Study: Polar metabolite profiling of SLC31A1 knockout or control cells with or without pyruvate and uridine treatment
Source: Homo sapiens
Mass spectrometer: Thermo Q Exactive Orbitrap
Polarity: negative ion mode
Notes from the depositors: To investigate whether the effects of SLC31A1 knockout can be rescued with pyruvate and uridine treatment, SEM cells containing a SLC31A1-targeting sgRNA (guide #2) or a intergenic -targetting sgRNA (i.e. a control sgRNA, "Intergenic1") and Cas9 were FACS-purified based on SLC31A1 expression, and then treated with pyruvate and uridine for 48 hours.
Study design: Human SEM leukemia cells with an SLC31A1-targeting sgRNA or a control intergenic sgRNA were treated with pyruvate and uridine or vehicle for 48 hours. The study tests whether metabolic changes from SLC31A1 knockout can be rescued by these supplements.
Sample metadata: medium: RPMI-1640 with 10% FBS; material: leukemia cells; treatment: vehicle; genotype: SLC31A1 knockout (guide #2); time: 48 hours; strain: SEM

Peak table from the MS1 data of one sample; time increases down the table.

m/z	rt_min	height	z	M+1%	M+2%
179.046	9.53	1.2e5	-	-	-
175.008	9.53	1.1e5	-	-	-
220.033	9.53	9.6e4	-	-	-
152.035	9.53	8.2e4	-	-	-
78.959	9.55	6.4e5	-	-	-
550.118	9.55	5.7e5	1	23	9
122.985	9.55	3.8e5	-	-	-
118.051	9.55	1.7e5	-	-	-
167.035	9.55	1.7e5	-	-	-
154.003	9.55	1.7e5	-	-	-
225.065	9.55	1.4e5	-	-	-
124.040	9.55	1.2e5	-	-	-
154.994	9.55	1.1e5	-	-	-
568.130	9.55	1.1e5	-	-	-
156.996	9.55	9.5e4	-	-	-
172.958	9.55	9.4e4	-	-	-
166.055	9.55	8.1e4	-	-	-
374.086	9.57	5.6e5	-	-	-
280.036	9.57	1.2e5	-	-	-
168.043	9.58	1.1e6	-	-	-
137.041	9.58	7.4e5	-	-	-
132.030	9.58	5.4e5	-	-	-
686.126	9.58	5.2e5	1	29	15
306.056	9.58	4.5e5	-	-	-
507.061	9.58	3.9e5	-	-	-
76.012	9.58	3.4e5	-	-	-
127.999	9.58	3.3e5	-	-	-
174.962	9.58	2.8e5	-	-	-
393.068	9.58	2.7e5	-	-	-
218.036	9.58	2.7e5	-	-	-
118.999	9.58	2.0e5	-	-	-
197.996	9.58	1.8e5	-	-	-
155.035	9.58	1.3e5	-	-	-
306.066	9.58	1.1e5	-	-	-
77.013	9.58	8.8e4	-	-	-
225.041	9.58	8.6e4	-	-	-
260.071	9.58	7.9e4	-	-	-
251.024	9.60	2.9e5	-	-	-
508.055	9.60	1.8e5	-	-	-
307.065	9.60	9.2e5	1	11	8
